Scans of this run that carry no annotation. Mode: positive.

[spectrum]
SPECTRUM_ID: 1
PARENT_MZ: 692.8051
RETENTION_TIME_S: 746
Ion m/z | RA
147.9508 | 9
158.9095 | 34
159.9070 | 10
200.8813 | 31
216.8502 | 22
216.9689 | 10
218.8410 | 16
226.8724 | 100
227.8853 | 12
242.8373 | 12
265.8727 | 13
270.8796 | 10
281.8414 | 21
282.8713 | 9
284.8105 | 9
294.8417 | 17
302.8848 | 10
336.8143 | 17
352.7759 | 18
354.7826 | 14
355.9449 | 10
362.8014 | 20
377.8118 | 10
404.7690 | 10
417.7713 | 11
420.7279 | 9
430.7628 | 18
473.7617 | 11

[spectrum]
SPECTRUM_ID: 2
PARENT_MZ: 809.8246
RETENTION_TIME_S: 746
Ion m/z | RA
90.9462 | 22
129.9467 | 13
150.0767 | 66
158.9087 | 26
200.8770 | 29
226.8732 | 100
265.8672 | 14
310.8061 | 13
330.0392 | 15
336.8073 | 45
355.7759 | 15
362.8044 | 38
363.7962 | 17
381.1647 | 16
401.7935 | 25
404.7728 | 15
430.7654 | 36
443.8035 | 21
447.7527 | 14
448.7300 | 14
469.7633 | 27
470.7564 | 14
472.7356 | 14
540.7047 | 36
582.6445 | 14
582.6794 | 14
583.6968 | 18
634.6554 | 20

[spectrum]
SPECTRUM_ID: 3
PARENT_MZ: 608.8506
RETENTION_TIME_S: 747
Ion m/z | RA
107.9351 | 11
129.9498 | 28
158.9146 | 18
200.8890 | 100
226.8833 | 53
227.8761 | 16
242.8417 | 9
243.8692 | 9
247.1053 | 13
263.0798 | 14
265.8799 | 42
268.8546 | 10
270.8978 | 24
294.8427 | 10
336.8272 | 26
336.8859 | 10
340.7978 | 10
349.1057 | 10
362.8142 | 12
395.6685 | 12
423.7414 | 9
443.8069 | 13
457.0971 | 12
514.7119 | 10
539.2769 | 8
605.2388 | 12
606.2036 | 9
606.4290 | 9

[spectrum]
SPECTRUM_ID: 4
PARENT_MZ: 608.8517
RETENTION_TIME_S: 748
Ion m/z | RA
129.9516 | 12
132.9516 | 14
158.9222 | 21
184.9340 | 13
200.8967 | 25
207.0499 | 10
208.0791 | 12
226.8901 | 46
227.8919 | 12
242.8690 | 10
265.8912 | 23
270.1692 | 11
270.9003 | 23
333.8660 | 14
336.8379 | 100
336.8797 | 11
338.8732 | 11
362.8256 | 24
375.8302 | 11
378.7833 | 10
401.8404 | 19
404.8043 | 22
430.7910 | 10
472.7838 | 12
514.7554 | 11
515.7376 | 12
518.7562 | 12
606.2401 | 13

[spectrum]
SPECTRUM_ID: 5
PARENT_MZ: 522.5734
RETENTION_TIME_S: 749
Ion m/z | RA
140.0043 | 39
145.9934 | 25
150.0923 | 28
174.0381 | 30
200.9067 | 84
216.8809 | 36
226.8965 | 100
228.8999 | 45
230.8792 | 36
233.0613 | 43
243.8836 | 36
248.8277 | 33
270.2597 | 38
288.1742 | 32
375.1612 | 38
376.1370 | 31
385.1360 | 33
389.1375 | 36
434.7840 | 45
453.1181 | 41
459.0891 | 25
472.2762 | 35
513.0753 | 29
518.8927 | 38
519.1284 | 30
519.2055 | 38
519.9857 | 33
520.1490 | 31

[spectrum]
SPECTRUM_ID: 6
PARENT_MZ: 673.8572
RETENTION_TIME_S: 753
Ion m/z | RA
158.9366 | 14
197.9400 | 18
200.9189 | 100
226.9131 | 53
265.9233 | 85
266.9371 | 14
267.9264 | 13
294.8817 | 13
310.8666 | 13
336.8748 | 26
353.0225 | 15
362.8695 | 15
366.8932 | 16
369.1455 | 15
379.8755 | 15
404.8387 | 27
408.2129 | 17
421.8259 | 12
434.8359 | 16
443.8413 | 11
446.8229 | 12
447.8354 | 12
540.8018 | 13
606.3886 | 13
611.5203 | 12
631.4429 | 13
633.2544 | 12
642.3357 | 24

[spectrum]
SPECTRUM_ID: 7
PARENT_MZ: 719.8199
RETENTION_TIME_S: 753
Ion m/z | RA
106.9358 | 20
158.9372 | 41
226.9141 | 100
242.8866 | 38
243.8998 | 20
265.9169 | 14
270.9348 | 22
294.8932 | 28
310.8701 | 15
311.8729 | 19
312.9190 | 19
319.0564 | 15
346.9098 | 14
362.8604 | 29
379.8523 | 17
402.8550 | 17
420.8114 | 17
432.2421 | 23
436.2604 | 14
446.8316 | 20
466.2275 | 21
472.8243 | 15
474.8782 | 14
532.7794 | 17
661.2448 | 16
692.6868 | 14
717.2816 | 15
718.2999 | 15

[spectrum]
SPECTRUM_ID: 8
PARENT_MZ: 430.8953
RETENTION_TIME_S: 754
Ion m/z | RA
90.9652 | 19
98.0548 | 7
114.9901 | 5
150.1036 | 5
158.9434 | 100
158.9766 | 6
159.9523 | 7
161.0861 | 4
226.9231 | 31
227.9220 | 7
230.0309 | 7
234.9404 | 4
280.1174 | 5
281.9155 | 3
283.1297 | 7
305.1604 | 5
311.2568 | 8

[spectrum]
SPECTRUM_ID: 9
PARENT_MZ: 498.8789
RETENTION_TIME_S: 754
Ion m/z | RA
90.9649 | 14
158.8335 | 4
158.9431 | 100
159.9452 | 10
160.9473 | 4
177.9483 | 4
181.0624 | 3
224.0966 | 4
226.1868 | 3
226.9225 | 66
227.0646 | 4
246.9307 | 4
294.9879 | 3
298.8628 | 3
496.2587 | 4

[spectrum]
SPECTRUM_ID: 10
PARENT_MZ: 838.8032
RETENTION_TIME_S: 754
Ion m/z | RA
158.9442 | 5
226.9227 | 63
294.8989 | 19
354.1053 | 4
362.8781 | 80
363.8840 | 9
375.2748 | 5
393.1980 | 5
430.7116 | 5
430.8580 | 100
431.8581 | 12
431.8977 | 4
432.1294 | 4
432.8652 | 6
437.1286 | 4
498.8368 | 27
500.8373 | 8
566.8230 | 13
567.8237 | 5
581.3392 | 4
634.7930 | 10
635.7945 | 4
647.2504 | 4
650.7992 | 4
694.7314 | 4
702.7642 | 13
703.7930 | 4
772.7790 | 5

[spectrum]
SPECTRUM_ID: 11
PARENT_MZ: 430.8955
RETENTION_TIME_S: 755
Ion m/z | RA
90.9666 | 14
129.9771 | 4
158.9481 | 100
159.9532 | 10
176.9632 | 5
197.0537 | 4
226.9302 | 26
226.9978 | 4
227.9380 | 5
228.0093 | 3
243.0739 | 5
281.1409 | 3
312.2624 | 5
356.1394 | 3
359.0409 | 6
429.1508 | 4
429.2044 | 4
429.2662 | 4

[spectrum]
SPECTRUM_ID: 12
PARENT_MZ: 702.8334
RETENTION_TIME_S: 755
Ion m/z | RA
158.9504 | 10
226.9298 | 100
227.9321 | 4
228.9328 | 4
294.9144 | 8
362.8907 | 26
430.8733 | 6

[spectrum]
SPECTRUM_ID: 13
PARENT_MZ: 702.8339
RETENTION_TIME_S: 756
Ion m/z | RA
158.9545 | 13
226.9380 | 100
227.9432 | 5
294.9208 | 13
295.9315 | 5
362.9054 | 36
363.9108 | 4
430.8889 | 12

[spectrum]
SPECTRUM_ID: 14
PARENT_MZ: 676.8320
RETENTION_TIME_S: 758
Ion m/z | RA
158.9549 | 20
197.9713 | 30
198.9413 | 17
198.9666 | 21
200.9436 | 32
226.9457 | 100
242.9239 | 19
265.9559 | 52
269.9918 | 16
270.9730 | 16
294.9321 | 22
310.9007 | 24
336.9220 | 92
362.9221 | 34
381.2895 | 22
401.9376 | 34
404.9075 | 51
405.9099 | 18
406.9014 | 20
407.2668 | 23
430.9061 | 25
469.9179 | 21
472.8896 | 40
473.8903 | 16
474.9160 | 19
476.9480 | 21
643.9067 | 16
650.8388 | 18

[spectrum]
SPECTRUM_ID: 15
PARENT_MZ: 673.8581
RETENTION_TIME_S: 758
Ion m/z | RA
129.9842 | 48
135.1464 | 14
197.9798 | 20
200.9491 | 88
201.9505 | 16
208.9706 | 15
221.1128 | 16
226.9461 | 100
242.9243 | 13
243.9268 | 20
244.9785 | 13
265.9562 | 61
266.9624 | 17
268.9366 | 17
294.9274 | 34
336.9172 | 23
362.9215 | 17
393.2710 | 16
398.9637 | 13
401.9220 | 15
404.0241 | 13
405.0408 | 13
420.8651 | 16
430.9076 | 13
509.9224 | 16
583.8710 | 14
605.3979 | 14
609.2823 | 18

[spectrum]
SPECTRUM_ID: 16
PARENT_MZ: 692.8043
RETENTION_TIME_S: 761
Ion m/z | RA
158.9627 | 54
216.9194 | 42
226.9470 | 100
227.9447 | 18
228.9464 | 20
230.9381 | 20
236.9223 | 16
265.9579 | 36
294.9451 | 20
319.2204 | 21
333.9436 | 16
336.9288 | 29
340.2870 | 15
352.8930 | 41
354.8904 | 18
362.9290 | 16
373.4604 | 17
384.3771 | 19
420.8908 | 20
421.9102 | 21
422.8575 | 15
431.9047 | 18
447.3687 | 15
472.8777 | 21
503.2775 | 17
542.8835 | 15
690.1749 | 17
691.2722 | 15

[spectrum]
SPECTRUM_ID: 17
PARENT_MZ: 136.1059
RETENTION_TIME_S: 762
Ion m/z | RA
93.0591 | 3
97.0806 | 4
104.0548 | 3
105.0547 | 3
106.0658 | 22
118.0577 | 3
119.0716 | 4
120.0811 | 38
121.0878 | 100
122.0917 | 19
123.0879 | 4
123.1122 | 3
133.0911 | 3
134.0976 | 21

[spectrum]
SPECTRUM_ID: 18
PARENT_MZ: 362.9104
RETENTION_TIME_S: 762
Ion m/z | RA
90.9770 | 21
107.9664 | 4
124.0791 | 15
149.1176 | 14
158.9643 | 100
212.0444 | 10
214.0459 | 9
226.0334 | 11
226.9530 | 9
227.9494 | 8
228.9662 | 15
230.0596 | 18
231.0653 | 26
231.2606 | 5
232.0574 | 24
240.0312 | 11
240.0552 | 11
258.1838 | 9
274.0875 | 4
274.1303 | 3
333.1501 | 10
346.2037 | 6

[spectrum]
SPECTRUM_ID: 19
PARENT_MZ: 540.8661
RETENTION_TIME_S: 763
Ion m/z | RA
107.9746 | 13
129.9779 | 18
129.9960 | 20
130.9918 | 13
132.9878 | 12
135.0039 | 15
156.9285 | 16
158.9644 | 16
197.9680 | 25
200.9503 | 55
200.9859 | 15
226.9532 | 100
227.9434 | 13
240.9633 | 15
253.1433 | 17
265.9627 | 32
266.9705 | 12
268.9537 | 23
270.9850 | 12
311.9223 | 11
336.9226 | 88
362.9175 | 12
378.9098 | 15
404.9087 | 14
407.1390 | 14
430.9076 | 11
447.9153 | 11
500.3478 | 12

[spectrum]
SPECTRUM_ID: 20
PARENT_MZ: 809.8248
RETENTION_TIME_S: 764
Ion m/z | RA
150.1265 | 35
158.9671 | 17
200.9442 | 22
216.9183 | 23
226.9498 | 100
265.9633 | 76
271.8984 | 16
294.9341 | 18
294.9688 | 16
333.9481 | 20
336.9252 | 36
354.8942 | 20
362.9268 | 56
363.9370 | 16
364.9269 | 20
401.9431 | 22
402.9068 | 15
404.9171 | 42
430.9104 | 33
446.8812 | 21
469.9281 | 16
472.8994 | 39
514.9672 | 25
566.8741 | 15
577.4830 | 18
634.8494 | 18
635.8727 | 17
676.8718 | 16

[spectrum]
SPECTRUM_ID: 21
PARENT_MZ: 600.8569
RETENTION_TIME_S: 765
Ion m/z | RA
89.9276 | 8
135.0044 | 9
158.9628 | 37
200.9449 | 8
226.9525 | 100
230.9232 | 9
263.1982 | 6
265.9627 | 7
294.9419 | 8
296.9899 | 6
298.9859 | 6
312.9551 | 7
362.9276 | 16
363.9296 | 6
430.9167 | 33
431.9287 | 13
432.9164 | 7
434.8814 | 7
451.0067 | 8
466.2387 | 7
466.9653 | 6
498.8993 | 16
524.9390 | 6
550.9384 | 6
566.8948 | 6
570.8516 | 9
598.4083 | 6
598.4520 | 7

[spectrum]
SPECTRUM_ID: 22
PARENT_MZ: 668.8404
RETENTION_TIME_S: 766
Ion m/z | RA
158.9633 | 18
226.9520 | 100
242.9274 | 13
255.9358 | 10
265.9659 | 10
294.9391 | 30
302.9875 | 8
326.2178 | 9
326.8941 | 10
362.9286 | 71
364.9329 | 10
396.8904 | 11
397.0490 | 9
405.3364 | 8
430.9171 | 60
431.9215 | 18
437.8579 | 12
462.8740 | 12
464.8945 | 10
465.2232 | 8
466.8618 | 11
479.8122 | 12
498.9037 | 33
503.0701 | 12
566.8920 | 15
567.8691 | 10
636.9238 | 9
665.3766 | 9

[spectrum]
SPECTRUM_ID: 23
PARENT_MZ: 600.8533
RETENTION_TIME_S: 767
Ion m/z | RA
158.9636 | 31
200.9534 | 18
226.9519 | 100
226.9993 | 17
259.9279 | 19
289.1673 | 12
294.9399 | 28
326.9049 | 11
336.9213 | 19
338.9273 | 13
353.0941 | 12
362.9263 | 77
363.9313 | 12
394.8836 | 14
395.1834 | 13
396.8825 | 12
430.9151 | 51
430.9764 | 18
432.9204 | 17
476.9132 | 19
498.9149 | 36
499.8925 | 12
566.9012 | 19
570.8751 | 15
571.8788 | 13
598.3009 | 17
598.6027 | 12
599.2554 | 16

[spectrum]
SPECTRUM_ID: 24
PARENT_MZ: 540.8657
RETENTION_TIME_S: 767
Ion m/z | RA
107.9732 | 18
129.9855 | 28
158.9675 | 33
177.0946 | 16
197.9824 | 22
198.9833 | 16
200.9528 | 100
204.1084 | 16
205.1218 | 14
226.9527 | 38
227.9568 | 15
242.9240 | 19
243.9529 | 19
265.9653 | 23
266.9697 | 16
271.9813 | 17
299.2543 | 17
324.1578 | 25
330.0319 | 18
333.1667 | 19
336.9152 | 16
341.1623 | 19
378.9005 | 16
387.0168 | 15
391.2056 | 16
446.9077 | 15
487.2737 | 18
503.2174 | 15

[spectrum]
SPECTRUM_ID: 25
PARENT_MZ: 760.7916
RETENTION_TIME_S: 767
Ion m/z | RA
158.9668 | 15
200.9562 | 17
216.9271 | 22
226.9536 | 100
228.9555 | 14
246.9109 | 18
265.9724 | 23
282.1876 | 15
284.9106 | 21
336.9264 | 33
352.8967 | 43
362.9270 | 15
394.8828 | 15
418.9355 | 15
419.3144 | 15
420.8805 | 42
430.9181 | 19
431.9230 | 17
434.9684 | 18
462.8799 | 19
474.8770 | 15
490.0630 | 14
494.5760 | 13
540.8903 | 16
542.9235 | 14
608.8718 | 14
635.8946 | 14
733.7599 | 16

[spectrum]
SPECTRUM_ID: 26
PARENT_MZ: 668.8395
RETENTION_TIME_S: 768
Ion m/z | RA
90.9765 | 15
158.9633 | 45
162.0179 | 15
193.0837 | 12
200.9524 | 9
226.9516 | 100
227.0044 | 8
227.9566 | 12
258.9107 | 9
277.1873 | 11
294.9413 | 10
326.9250 | 9
353.0552 | 8
362.9247 | 45
418.9134 | 8
430.9166 | 58
431.2804 | 9
431.9117 | 9
432.9152 | 15
455.5044 | 9
498.9079 | 14
513.3015 | 9
566.8870 | 16
567.8870 | 19
634.8767 | 22
637.8960 | 10
641.1472 | 9
667.2284 | 9

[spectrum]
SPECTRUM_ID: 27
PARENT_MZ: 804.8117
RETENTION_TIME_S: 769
Ion m/z | RA
158.9645 | 28
159.9748 | 10
176.9745 | 13
226.9512 | 100
227.9646 | 15
294.9451 | 18
362.9286 | 45
364.9324 | 11
379.2898 | 10
394.8807 | 10
430.9139 | 28
431.9167 | 10
462.8645 | 10
498.9122 | 19
522.5812 | 9
530.8712 | 12
540.9030 | 11
566.8954 | 16
567.8897 | 19
591.8989 | 10
598.8283 | 11
635.0283 | 9
693.8810 | 9
702.8672 | 30
707.0330 | 10
741.5233 | 12
770.8499 | 14
787.8397 | 9

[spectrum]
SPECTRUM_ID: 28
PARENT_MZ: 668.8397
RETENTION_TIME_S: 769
Ion m/z | RA
158.9641 | 18
189.1190 | 9
226.9512 | 100
228.9483 | 10
243.9539 | 7
265.9709 | 10
336.9250 | 10
358.1475 | 8
362.9247 | 39
363.9521 | 8
367.0836 | 9
395.1536 | 9
400.9786 | 9
427.2308 | 10
430.9156 | 58
431.0360 | 9
431.9252 | 21
432.9266 | 11
433.9332 | 9
464.8834 | 10
498.9010 | 26
500.9004 | 7
505.0155 | 7
535.1626 | 10
558.9850 | 7
566.8840 | 29
567.8755 | 9
634.8577 | 16

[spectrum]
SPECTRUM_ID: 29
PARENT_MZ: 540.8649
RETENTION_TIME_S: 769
Ion m/z | RA
129.9881 | 17
130.9905 | 15
132.9902 | 11
135.0033 | 10
158.9618 | 11
159.9698 | 8
178.9843 | 10
197.9759 | 9
200.9520 | 100
201.9663 | 8
226.9472 | 19
237.0683 | 12
265.9542 | 12
266.9716 | 11
270.9764 | 9
283.2603 | 10
283.9875 | 10
292.9958 | 12
305.1826 | 17
310.9181 | 16
311.0445 | 10
343.1447 | 12
410.1203 | 8
449.2518 | 10
500.4818 | 10
538.2194 | 10
538.3256 | 14
539.3049 | 11

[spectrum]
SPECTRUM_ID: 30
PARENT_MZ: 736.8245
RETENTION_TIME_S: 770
Ion m/z | RA
158.9647 | 27
226.9506 | 100
228.9510 | 10
242.9265 | 7
294.9339 | 12
305.2422 | 7
356.1734 | 11
362.9242 | 19
378.8990 | 7
397.2141 | 7
399.0408 | 6
400.2224 | 6
401.9402 | 10
430.9146 | 53
432.9175 | 9
465.2060 | 19
498.8966 | 26
530.8720 | 8
553.8923 | 7
566.8936 | 25
566.9472 | 8
572.8242 | 7
599.0095 | 7
634.8854 | 15
645.8829 | 7
702.8607 | 8
703.9207 | 7
720.0587 | 7

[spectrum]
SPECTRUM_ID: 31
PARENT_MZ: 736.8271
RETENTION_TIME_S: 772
Ion m/z | RA
129.9895 | 8
158.9647 | 26
226.9498 | 100
242.9171 | 15
284.2193 | 9
294.9584 | 14
302.1554 | 9
329.2283 | 11
330.9748 | 10
362.9291 | 38
363.9268 | 18
377.2890 | 12
396.9086 | 9
419.3737 | 14
430.9154 | 42
432.9181 | 10
439.1855 | 8
463.9789 | 10
464.8839 | 8
472.9124 | 9
491.0129 | 10
498.9034 | 18
530.8671 | 16
566.8879 | 12
626.8506 | 9
634.8911 | 12
694.8257 | 11
702.8594 | 16

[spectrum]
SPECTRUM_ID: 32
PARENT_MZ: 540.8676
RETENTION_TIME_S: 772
Ion m/z | RA
108.0555 | 10
129.9892 | 13
132.9907 | 8
135.0012 | 12
158.9630 | 25
173.0780 | 10
197.9758 | 8
198.9740 | 9
199.9634 | 10
200.9530 | 100
226.9531 | 22
242.9171 | 11
243.9352 | 10
258.9971 | 14
265.9635 | 15
270.9505 | 9
270.9734 | 9
272.0884 | 7
295.1462 | 8
310.9281 | 10
311.1255 | 12
337.0343 | 11
362.9167 | 15
366.9030 | 7
404.9301 | 7
418.0543 | 8
475.3392 | 13
511.3373 | 14

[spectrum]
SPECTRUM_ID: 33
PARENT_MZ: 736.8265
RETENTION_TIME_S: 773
Ion m/z | RA
158.9615 | 23
159.9595 | 11
160.9654 | 14
190.9211 | 11
226.9504 | 99
265.9510 | 12
294.9311 | 16
311.0124 | 14
311.9467 | 25
336.9311 | 16
352.8860 | 13
362.9280 | 100
363.9287 | 21
430.9116 | 98
447.9107 | 12
462.8809 | 12
498.9058 | 41
558.8383 | 17
566.8859 | 25
567.8746 | 18
574.8342 | 13
634.8766 | 32
697.1025 | 13
702.8655 | 14
702.9526 | 13
706.9896 | 14
718.8713 | 14
733.5628 | 17

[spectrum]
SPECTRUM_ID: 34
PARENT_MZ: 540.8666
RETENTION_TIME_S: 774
Ion m/z | RA
107.9663 | 10
129.9901 | 30
130.9962 | 10
132.9884 | 12
150.0180 | 11
158.9618 | 27
158.9844 | 9
164.9233 | 10
176.0646 | 12
200.9523 | 100
201.0111 | 10
201.9565 | 16
202.9656 | 11
221.9764 | 10
226.9540 | 24
227.9570 | 13
242.9258 | 10
243.9340 | 10
248.0959 | 15
251.1143 | 12
265.9615 | 13
272.9189 | 11
336.9275 | 19
336.9677 | 12
347.1595 | 10
352.1648 | 11
359.8740 | 13
362.9158 | 13

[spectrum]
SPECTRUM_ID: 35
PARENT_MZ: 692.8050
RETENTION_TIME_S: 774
Ion m/z | RA
158.9624 | 16
200.9462 | 17
216.9196 | 24
217.9328 | 18
218.9190 | 37
226.9521 | 100
227.9613 | 27
242.9258 | 16
265.9592 | 15
270.9792 | 22
271.9761 | 15
294.9317 | 16
298.9115 | 16
336.9274 | 27
350.9260 | 15
352.8981 | 30
352.9210 | 37
354.8921 | 31
355.9057 | 16
362.9613 | 18
401.9288 | 19
404.9144 | 15
420.8866 | 22
430.9220 | 16
570.8651 | 17
572.8843 | 16
626.6149 | 16
663.8533 | 16

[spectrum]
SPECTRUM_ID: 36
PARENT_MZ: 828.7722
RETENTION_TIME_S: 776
Ion m/z | RA
158.9588 | 32
195.0010 | 15
216.9134 | 16
226.9492 | 100
242.9291 | 21
284.9048 | 16
294.9429 | 25
338.3015 | 14
352.9017 | 22
362.9225 | 36
404.9221 | 26
417.9056 | 14
420.8799 | 41
421.8817 | 16
422.8805 | 36
430.9162 | 82
472.8980 | 21
488.8733 | 45
500.5732 | 23
514.8735 | 19
540.9030 | 16
556.8482 | 25
612.8354 | 16
639.9047 | 14
704.8991 | 19
736.8236 | 14
745.8566 | 15
812.8677 | 17

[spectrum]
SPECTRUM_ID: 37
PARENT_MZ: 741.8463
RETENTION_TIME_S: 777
Ion m/z | RA
158.9625 | 38
200.9531 | 56
216.9222 | 13
226.9502 | 77
243.9367 | 12
249.1238 | 13
252.9898 | 14
259.0624 | 12
265.9619 | 39
294.9428 | 12
320.2280 | 17
336.9230 | 100
352.8804 | 12
362.9350 | 19
375.1591 | 17
378.8959 | 14
381.3054 | 14
404.9039 | 26
413.2713 | 14
430.9105 | 30
432.9235 | 13
438.1942 | 18
472.8947 | 20
558.8542 | 15
587.5549 | 16
678.4924 | 12
739.3033 | 12
739.6660 | 13

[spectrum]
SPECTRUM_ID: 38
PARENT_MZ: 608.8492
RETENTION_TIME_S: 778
Ion m/z | RA
158.9618 | 15
193.0429 | 18
197.9710 | 14
200.9494 | 100
226.9507 | 64
251.1313 | 19
265.9571 | 25
266.9622 | 15
268.9423 | 21
270.9719 | 15
270.9921 | 13
294.9404 | 22
311.9337 | 14
333.9527 | 26
336.9219 | 69
362.9215 | 40
378.9093 | 16
379.9120 | 18
404.9169 | 36
413.7802 | 14
430.8979 | 21
430.9260 | 15
446.9115 | 15
469.9203 | 15
474.9438 | 17
540.8818 | 23
587.3798 | 22
605.4664 | 15

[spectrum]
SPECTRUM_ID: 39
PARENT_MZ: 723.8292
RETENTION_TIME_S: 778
Ion m/z | RA
158.9641 | 26
200.9588 | 14
218.9194 | 16
226.9523 | 100
228.9523 | 19
266.9463 | 15
294.9312 | 22
336.9236 | 18
362.9216 | 45
404.9122 | 22
420.8664 | 26
430.9099 | 22
431.0031 | 15
469.9168 | 26
489.8928 | 15
516.8961 | 13
522.8402 | 13
565.3405 | 15
608.8613 | 33
611.0786 | 13
634.8777 | 16
653.0270 | 13
676.8557 | 22
685.4351 | 19
686.4399 | 14
692.8271 | 14
721.3758 | 14
721.4750 | 19

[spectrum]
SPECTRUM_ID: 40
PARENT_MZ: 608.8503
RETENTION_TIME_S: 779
Ion m/z | RA
129.9832 | 20
158.9609 | 11
197.9761 | 7
198.9489 | 8
200.9495 | 100
200.9784 | 13
202.9489 | 11
226.9472 | 42
227.9500 | 10
242.9199 | 11
243.9355 | 22
265.9613 | 15
266.9603 | 8
268.9261 | 8
270.9663 | 7
291.1658 | 9
308.2881 | 8
334.2298 | 9
336.9216 | 7
338.9948 | 11
362.9217 | 13
380.9382 | 11
437.1718 | 9
443.9976 | 12
472.9063 | 8
515.8951 | 7
598.4804 | 7
607.3203 | 7

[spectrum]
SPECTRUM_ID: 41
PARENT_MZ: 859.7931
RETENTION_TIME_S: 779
Ion m/z | RA
158.9649 | 18
191.9242 | 15
226.9485 | 100
227.9559 | 19
244.9405 | 14
249.0943 | 13
256.9640 | 14
295.9361 | 14
337.9220 | 13
352.8923 | 19
362.9237 | 39
363.9136 | 15
404.9088 | 12
430.9109 | 54
469.9032 | 14
545.4937 | 12
566.8306 | 15
566.8867 | 15
589.3091 | 13
589.4831 | 17
651.8511 | 12
676.8931 | 14
695.8654 | 13
774.8077 | 12
779.6403 | 17
825.8439 | 15
842.3165 | 12
857.7039 | 18

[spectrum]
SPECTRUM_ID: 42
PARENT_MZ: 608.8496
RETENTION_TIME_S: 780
Ion m/z | RA
200.9483 | 100
226.9453 | 56
227.9668 | 14
242.9319 | 11
243.9449 | 14
265.9504 | 23
266.9547 | 15
268.9353 | 15
270.9823 | 13
276.9941 | 12
294.9228 | 16
336.9198 | 80
338.9907 | 12
340.0904 | 15
362.9148 | 24
364.9119 | 14
375.9275 | 15
404.9086 | 31
405.9015 | 12
407.2217 | 11
446.9030 | 12
447.8910 | 19
472.2345 | 16
473.9053 | 17
498.9041 | 13
515.9073 | 12
584.8521 | 14
607.3138 | 14

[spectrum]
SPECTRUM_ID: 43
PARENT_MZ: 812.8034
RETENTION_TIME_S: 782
Ion m/z | RA
150.1251 | 36
158.9614 | 18
218.9241 | 15
226.9465 | 100
227.1627 | 16
227.2737 | 19
227.9481 | 17
242.9132 | 17
265.9575 | 17
268.9614 | 17
294.9364 | 15
378.8890 | 15
401.9304 | 28
416.2957 | 16
430.9018 | 22
469.9242 | 37
472.8911 | 31
498.8925 | 36
499.9002 | 27
537.9034 | 37
540.8871 | 48
566.8820 | 24
608.8666 | 23
610.8659 | 14
676.8732 | 18
702.8325 | 17
718.8618 | 24
719.8760 | 14

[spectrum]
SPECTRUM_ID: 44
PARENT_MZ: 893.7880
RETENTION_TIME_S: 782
Ion m/z | RA
107.9669 | 13
200.9520 | 13
216.9146 | 13
226.9463 | 100
263.1573 | 11
294.9393 | 12
362.9144 | 11
362.9305 | 15
430.9041 | 29
437.0957 | 11
462.8448 | 12
488.8511 | 10
498.8943 | 21
511.8919 | 11
556.8563 | 21
558.8639 | 11
608.8603 | 11
617.5676 | 12
624.8506 | 24
625.8315 | 10
627.3541 | 13
685.7377 | 11
702.8305 | 11
746.8762 | 11
813.8126 | 12
818.7708 | 14
828.8015 | 11
873.5398 | 10

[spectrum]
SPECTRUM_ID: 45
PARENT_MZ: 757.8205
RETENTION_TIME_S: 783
Ion m/z | RA
226.9461 | 100
242.9324 | 19
336.9277 | 33
362.9191 | 59
363.9261 | 22
391.9231 | 18
401.9305 | 21
404.9005 | 27
420.8738 | 47
430.9077 | 43
431.9099 | 25
486.8829 | 22
488.8628 | 19
488.8755 | 22
489.8868 | 18
540.8890 | 28
556.8567 | 27
566.8653 | 19
573.1591 | 17
605.9056 | 21
608.8857 | 27
619.1774 | 17
621.8718 | 26
624.8318 | 23
634.8719 | 18
702.8445 | 19
702.8847 | 27
741.8790 | 21

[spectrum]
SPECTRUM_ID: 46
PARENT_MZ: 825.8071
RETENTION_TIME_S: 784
Ion m/z | RA
158.9616 | 30
170.8079 | 17
200.9464 | 11
226.9479 | 100
227.9467 | 12
257.0404 | 13
270.9861 | 11
281.9452 | 11
294.9349 | 15
352.8915 | 37
360.0399 | 13
362.9230 | 26
383.2721 | 11
404.9124 | 15
420.8873 | 17
430.9080 | 22
434.9233 | 11
488.8627 | 13
488.9226 | 16
498.8952 | 12
537.9080 | 11
608.8547 | 20
672.8807 | 11
676.8542 | 17
678.8773 | 12
744.8481 | 18
796.7815 | 12
823.6087 | 11

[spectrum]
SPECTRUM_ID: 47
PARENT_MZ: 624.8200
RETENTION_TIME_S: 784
Ion m/z | RA
158.9609 | 25
164.9342 | 12
200.9466 | 78
201.9496 | 10
203.0172 | 17
216.9190 | 63
218.9140 | 16
226.9470 | 100
227.9546 | 11
265.9676 | 11
265.9968 | 15
268.9489 | 16
270.9828 | 10
276.2334 | 12
284.9067 | 15
294.9369 | 22
301.2732 | 14
311.3425 | 10
336.9184 | 22
343.1219 | 13
352.8872 | 11
359.3719 | 11
362.9156 | 14
362.9535 | 12
385.2344 | 20
406.9414 | 12
461.3955 | 12
622.4153 | 13

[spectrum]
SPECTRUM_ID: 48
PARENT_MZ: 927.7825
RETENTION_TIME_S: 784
Ion m/z | RA
226.9469 | 100
228.9514 | 19
336.9311 | 38
340.0433 | 16
362.9182 | 19
362.9294 | 14
430.9032 | 54
431.9043 | 28
498.9109 | 20
505.2462 | 19
520.6610 | 17
557.4357 | 18
559.5145 | 15
566.8858 | 21
567.8921 | 15
634.8830 | 33
651.8659 | 31
652.8724 | 23
653.8745 | 15
704.8668 | 15
719.8669 | 16
762.7723 | 16
776.7917 | 14
788.8494 | 16
790.8155 | 14
791.8400 | 17
825.8262 | 18
925.7311 | 14

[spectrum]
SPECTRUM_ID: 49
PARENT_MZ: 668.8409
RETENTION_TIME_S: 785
Ion m/z | RA
158.9618 | 33
200.9501 | 4
226.9485 | 100
227.9488 | 4
244.9720 | 5
270.9703 | 5
294.9335 | 8
294.9650 | 5
346.2226 | 5
362.9225 | 46
363.9218 | 8
364.9189 | 6
394.8528 | 4
398.8412 | 5
404.9108 | 4
411.2252 | 4
430.9084 | 54
432.9260 | 5
498.8968 | 30
558.8663 | 4
566.7794 | 5
566.8875 | 18
567.8835 | 9
568.8897 | 9
624.8470 | 5
634.8635 | 19
638.8338 | 5
642.8290 | 4

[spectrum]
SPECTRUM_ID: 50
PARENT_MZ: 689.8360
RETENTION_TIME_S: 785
Ion m/z | RA
158.9625 | 16
184.0716 | 10
200.9491 | 24
226.9495 | 100
271.9843 | 15
294.9320 | 33
352.9389 | 12
362.9208 | 54
399.8832 | 15
404.9013 | 14
404.9274 | 15
405.9129 | 11
407.3037 | 13
420.8769 | 49
430.9069 | 22
470.1240 | 12
472.8973 | 38
488.8621 | 19
498.8952 | 18
540.8870 | 12
552.2382 | 10
556.8638 | 14
557.9257 | 13
566.8886 | 16
608.8709 | 36
620.4917 | 13
623.0822 | 12
634.8589 | 14

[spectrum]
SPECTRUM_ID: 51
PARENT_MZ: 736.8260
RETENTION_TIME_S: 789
Ion m/z | RA
158.9631 | 30
226.9499 | 100
227.9697 | 5
228.9555 | 4
229.9633 | 4
294.9342 | 16
295.9453 | 4
296.9459 | 6
313.1457 | 4
362.9237 | 31
363.9258 | 12
412.1364 | 4
430.9124 | 61
498.9017 | 26
506.9384 | 5
510.2777 | 4
513.4025 | 5
566.8832 | 15
568.8856 | 7
573.1402 | 5
634.8750 | 22
654.8933 | 5
702.8647 | 13
703.8541 | 5
704.8750 | 5
733.3112 | 5
733.4057 | 5
734.4379 | 5

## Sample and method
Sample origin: Acropora yongei
Acquired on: maXis
Sample: extract: 70% methanol; material: coral tissue extract; method: C18 UPLC, positive ESI, maXis Q-TOF
Title: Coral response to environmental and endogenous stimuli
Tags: coral, bleaching, growth, ontogeny
Accession: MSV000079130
